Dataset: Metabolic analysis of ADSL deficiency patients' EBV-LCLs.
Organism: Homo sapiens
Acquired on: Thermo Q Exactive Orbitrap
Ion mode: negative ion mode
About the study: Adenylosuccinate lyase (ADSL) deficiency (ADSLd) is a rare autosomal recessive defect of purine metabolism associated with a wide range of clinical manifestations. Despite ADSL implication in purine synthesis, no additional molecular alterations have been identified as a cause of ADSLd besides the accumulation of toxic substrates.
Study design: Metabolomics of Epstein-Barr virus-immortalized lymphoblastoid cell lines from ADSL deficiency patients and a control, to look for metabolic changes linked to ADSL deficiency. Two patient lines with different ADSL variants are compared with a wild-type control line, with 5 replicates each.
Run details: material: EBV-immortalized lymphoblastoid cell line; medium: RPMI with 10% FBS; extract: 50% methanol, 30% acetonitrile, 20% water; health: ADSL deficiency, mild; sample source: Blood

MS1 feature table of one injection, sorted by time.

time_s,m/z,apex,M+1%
772,290.988,7.0e4,-
772,94.993,5.8e4,-
773,298.963,3.6e5,-
773,325.520,2.9e5,20
773,303.084,1.5e5,-
773,150.971,1.0e5,-
773,309.507,1.0e5,-
773,97.960,5.3e4,-
773,145.087,5.1e4,-
773,548.809,4.9e4,-
773,105.019,4.8e4,-
774,128.035,5.8e5,-
774,194.900,4.0e5,-
774,96.979,2.4e5,-
774,742.070,1.4e5,-
774,480.983,1.1e5,-
774,194.928,7.3e4,-
774,173.118,5.2e4,-
775,96.973,3.0e5,-
775,282.963,3.0e5,-
775,131.035,2.0e5,-
775,576.806,8.8e4,-
775,118.918,7.3e4,-
775,424.978,7.3e4,-
775,85.013,5.6e4,-
775,222.765,5.3e4,-
775,212.835,4.9e4,-
777,178.884,3.6e5,-
777,336.888,2.8e5,-
777,198.893,2.3e5,-
777,282.953,1.7e5,-
777,554.824,1.5e5,-
777,127.897,9.0e4,-
777,164.083,7.6e4,-
777,674.783,7.5e4,-
777,349.054,6.8e4,-
777,130.096,6.1e4,-
777,172.992,5.8e4,-
777,182.997,5.6e4,-
777,169.051,5.2e4,-
778,113.061,1.1e5,-
778,284.911,8.1e4,-
778,180.981,7.0e4,-
778,354.839,6.4e4,-
778,179.884,5.2e4,-
779,123.902,5.7e5,-
779,125.900,1.7e5,-
779,143.035,1.2e5,-
779,198.992,1.1e5,-
779,140.986,7.0e4,-
779,139.007,5.6e4,-
779,141.019,5.4e4,-
779,253.145,5.2e4,-
781,209.030,8.0e4,-
782,611.146,4.9e5,25
782,305.069,4.4e5,26
782,96.967,1.8e5,-
782,338.067,8.6e4,-
782,464.146,6.0e4,-
783,387.046,1.3e5,-
783,137.024,9.0e4,-
784,263.476,4.1e5,-
784,289.068,3.2e5,-
784,603.967,2.8e5,-
784,625.948,1.3e5,-
784,427.026,8.0e4,-
784,236.024,7.7e4,-
784,271.057,7.5e4,-
784,140.966,7.0e4,-
784,545.969,6.6e4,-
784,723.923,6.2e4,-
784,170.090,5.6e4,-
784,745.905,5.4e4,-
784,136.040,5.0e4,-
784,641.914,4.9e4,-
786,456.848,1.2e5,-
786,252.491,7.8e4,-
786,271.465,5.6e4,-
786,663.896,5.4e4,-
787,125.900,1.8e5,-
787,527.974,1.6e5,-
787,219.164,1.0e5,-
787,186.965,8.2e4,-
787,123.057,7.0e4,-
787,625.935,6.9e4,-
787,127.015,5.8e4,-
787,103.059,5.5e4,-
788,129.019,3.0e5,-
788,744.085,2.6e5,26
788,152.117,6.3e4,-
789,91.040,3.3e5,-
789,94.993,9.7e4,-
789,263.977,8.8e4,-
789,229.072,6.8e4,-
789,96.985,6.8e4,-
791,85.030,5.5e5,-
791,588.076,2.2e5,23
791,543.936,1.0e5,-
791,207.103,9.5e4,-
791,274.057,7.1e4,-
791,215.093,5.2e4,-
792,274.873,3.3e5,-
792,119.035,8.0e4,-
792,187.025,6.1e4,-
792,346.995,5.0e4,-
792,123.009,4.8e4,-
793,254.904,7.1e4,-
793,253.145,5.3e4,-
793,139.976,5.2e4,-
794,174.937,1.3e5,-
794,194.928,1.1e5,-
794,108.022,5.9e4,-
794,251.149,5.3e4,-
794,281.003,5.3e4,-
796,118.942,1.7e5,-
796,216.919,1.2e5,-
796,220.976,7.8e4,-
796,264.943,6.8e4,-
796,275.872,6.0e4,-
796,264.952,5.8e4,-
796,314.896,5.8e4,-
796,219.210,5.4e4,-
796,336.878,5.1e4,-
797,166.975,5.1e5,-
797,114.056,3.9e5,-
797,261.073,1.8e5,-
797,160.949,4.9e4,-
798,73.030,4.5e5,-
798,266.901,6.9e4,-
798,244.953,5.0e4,-
800,247.057,3.7e5,-
800,352.852,7.5e4,-
801,80.917,2.3e5,-
801,229.047,5.3e4,-
801,163.025,5.2e4,-
802,154.966,4.3e5,-
802,105.936,4.0e5,-
802,158.944,3.4e5,-
802,88.988,3.2e5,-
802,210.992,6.1e4,-
802,136.965,5.0e4,-
803,123.902,4.7e5,-
803,116.929,4.5e5,-
803,101.024,4.3e5,-
803,187.025,6.7e4,-
803,125.024,6.7e4,-
803,231.051,6.6e4,-
803,500.811,6.1e4,-
803,108.046,5.3e4,-
803,139.040,5.1e4,-
805,96.973,1.3e5,-
805,203.056,7.2e4,-
805,219.051,6.6e4,-
805,109.030,5.5e4,-
805,226.987,5.5e4,-
805,312.892,5.3e4,-
806,125.900,1.7e5,-
806,274.057,6.6e4,-
806,183.077,5.5e4,-
806,145.014,4.8e4,-
807,114.056,4.2e5,-
808,96.977,1.9e5,-
808,380.852,8.2e4,-
808,184.062,7.5e4,-
808,177.041,6.5e4,-
808,478.829,6.2e4,-
808,199.061,5.5e4,-
810,254.882,1.8e5,-
810,252.884,1.7e5,-
810,140.072,1.1e5,-
811,173.046,1.1e5,-
811,219.165,9.8e4,-
811,172.025,8.1e4,-
811,215.056,7.2e4,-
811,193.035,5.8e4,-
811,230.986,5.4e4,-
811,330.862,5.2e4,-
812,76.970,2.1e5,-
812,290.968,1.7e5,-
812,118.918,1.4e5,-
812,254.876,7.1e4,-
814,116.929,5.5e5,-
814,175.061,1.9e5,-
814,180.842,5.0e4,-
815,189.041,1.4e5,-
815,125.900,1.4e5,-
815,358.870,1.1e5,-
815,217.072,4.9e4,-
816,191.029,1.4e5,-
816,332.860,6.1e4,-
816,128.072,4.8e4,-
817,147.030,3.7e5,-
817,604.071,1.8e5,-
817,191.012,1.4e5,-
817,191.046,8.1e4,-
817,402.834,6.0e4,-
817,159.030,5.5e4,-
817,190.992,5.2e4,-
817,181.014,5.1e4,-
819,80.917,2.8e5,-
819,175.025,2.4e5,-
819,238.128,1.7e5,-
819,124.040,8.9e4,-
819,171.031,7.0e4,-
819,294.868,6.7e4,-
820,157.014,5.3e4,-
821,260.893,2.2e5,-
821,205.035,2.0e5,-
821,125.061,5.1e4,-
822,442.018,5.0e5,13
822,96.973,9.1e4,-
822,167.058,7.8e4,-
822,205.160,7.8e4,-
822,366.857,5.9e4,-
824,211.098,4.9e4,-
825,105.936,4.7e5,-
825,139.023,6.7e4,-
825,241.218,6.6e4,-
825,166.023,6.3e4,-
825,215.093,5.0e4,-
828,103.999,4.3e5,-
828,125.900,1.7e5,-
828,169.066,6.7e4,-
829,504.930,1.7e5,-
829,251.962,1.3e5,30
829,156.067,1.2e5,-
829,371.066,6.0e4,-
830,165.019,6.0e5,-
830,238.911,2.3e5,-
830,183.103,5.4e4,-
831,129.092,6.2e5,-
831,101.024,4.8e5,-
831,87.009,3.9e5,-
831,80.917,3.5e5,-
831,191.056,9.2e4,-
831,504.946,7.1e4,-
831,350.861,4.9e4,-
833,117.019,4.0e5,-
833,85.030,3.7e5,-
833,462.068,2.7e5,12
833,243.087,5.0e4,-
834,105.936,5.1e5,-
834,78.919,3.2e5,-
834,194.082,8.3e4,-
834,187.061,8.2e4,-
835,103.999,4.0e5,-
835,125.900,1.6e5,-
836,313.931,9.9e4,-
836,248.024,9.5e4,-
836,422.089,7.9e4,-
839,78.959,6.5e5,-
839,251.149,5.3e4,-
842,78.919,2.8e5,-
842,142.917,2.4e5,-
842,126.056,5.6e4,-
843,199.098,6.4e4,-
844,120.046,5.2e4,-
845,103.999,3.3e5,-
847,201.077,6.2e4,-
848,579.028,2.3e5,22
848,94.993,2.2e5,-
848,235.954,1.7e5,-
848,300.885,1.2e5,-
849,238.109,8.5e4,-
849,167.035,4.8e4,-
851,293.176,1.1e5,-
852,96.977,2.3e5,-
852,96.960,1.6e5,-
852,219.142,5.2e4,-
852,406.850,5.1e4,-
853,78.959,5.0e5,-
853,129.056,4.4e5,-
853,481.978,1.6e5,-
853,118.918,9.9e4,-
854,94.993,2.1e5,-
854,131.013,7.2e4,-
854,240.144,6.2e4,-
856,192.920,1.4e5,-
857,78.959,5.3e5,-
857,258.892,1.1e5,-
857,188.093,6.6e4,-
858,85.030,3.3e5,-
858,94.993,2.7e5,-
858,187.098,9.9e4,-
858,197.082,6.2e4,-
860,140.919,2.2e5,-
860,126.905,1.7e5,-
861,239.140,3.9e5,-
861,78.919,3.1e5,-
861,117.019,2.9e5,-
861,96.977,2.5e5,-
862,164.035,1.5e5,-
862,103.015,5.3e4,-
863,76.970,2.0e5,-
863,99.057,9.5e4,-
866,96.974,4.8e4,-
867,453.067,3.7e5,16
867,94.993,2.5e5,-
869,226.030,6.2e5,15
869,224.916,3.1e5,-
869,131.083,9.9e4,-
869,316.850,4.9e4,-
871,221.150,6.6e4,-
872,180.067,5.9e4,-
874,346.846,1.0e5,-
875,125.900,1.3e5,-
876,117.019,2.9e5,-
880,91.040,2.8e5,-
880,125.900,1.3e5,-
881,73.030,4.5e5,-
883,272.884,5.1e5,-
883,117.929,3.8e5,9
883,114.056,3.3e5,-
883,134.895,2.9e5,-
883,192.911,2.5e5,-
883,196.903,1.9e5,-
883,114.934,1.6e5,-
883,118.927,8.8e4,-
883,145.062,6.6e4,-
883,118.051,5.6e4,-
884,94.993,2.9e5,-
886,140.035,5.4e4,-
888,209.009,5.6e4,-
889,227.093,5.6e4,-
890,140.919,2.3e5,-
891,78.959,3.4e5,-
891,302.052,1.7e5,-
893,96.978,2.2e5,-
893,338.989,8.9e4,-
893,315.058,4.8e4,-
895,87.009,3.4e5,-
895,273.883,9.8e4,-
897,115.040,4.9e5,7
897,101.025,3.9e5,-
897,78.959,3.5e5,-
898,170.082,7.0e4,-
899,94.978,4.8e4,-
900,80.917,3.3e5,-
900,521.984,1.1e5,-
902,173.957,1.5e5,-
904,123.902,3.6e5,-
909,78.959,3.1e5,-
909,76.970,2.2e5,-
910,125.900,1.3e5,-
913,95.980,3.4e5,-
921,219.210,4.9e4,-
922,145.098,2.3e5,-
922,280.874,1.0e5,-
923,115.040,4.8e5,-
926,94.993,4.1e5,-
926,117.019,2.8e5,-
931,102.056,6.3e5,-
932,94.993,4.2e5,-
932,122.994,6.2e4,-
932,118.918,5.6e4,-
934,114.056,2.6e5,-
934,96.978,2.4e5,-
935,125.900,1.3e5,-
939,123.902,4.1e5,-
939,196.867,7.1e4,-
940,196.098,8.4e4,-
943,131.083,2.1e5,-
945,301.051,5.9e4,-
946,76.970,2.1e5,-
946,74.994,1.8e5,-
946,163.062,1.1e5,-
946,219.167,9.0e4,-
948,232.925,1.4e5,-
948,174.955,1.2e5,-
949,131.083,3.4e5,-
949,195.086,2.3e5,-
949,154.947,1.7e5,-
949,235.079,7.1e4,-
950,174.102,5.1e4,-
950,229.062,5.1e4,-
954,193.072,8.2e4,-
955,238.892,1.3e5,-
956,80.917,2.9e5,-
956,83.036,8.7e4,-
959,125.900,1.4e5,-
959,194.869,8.7e4,-
960,91.040,3.0e5,-
960,78.959,2.3e5,-
960,114.056,2.2e5,-
964,98.967,2.7e5,-
965,102.056,6.2e5,-
965,101.025,3.7e5,-
967,123.902,3.8e5,-
968,125.900,1.4e5,-
968,452.810,4.9e4,-
969,94.993,5.5e5,-
969,310.994,5.3e4,-
970,78.919,3.2e5,-
972,78.959,2.2e5,-
975,204.989,6.2e4,-
977,117.019,3.0e5,-
977,318.859,2.4e5,-
979,123.902,3.7e5,-
979,80.917,3.3e5,-
981,125.900,1.5e5,-
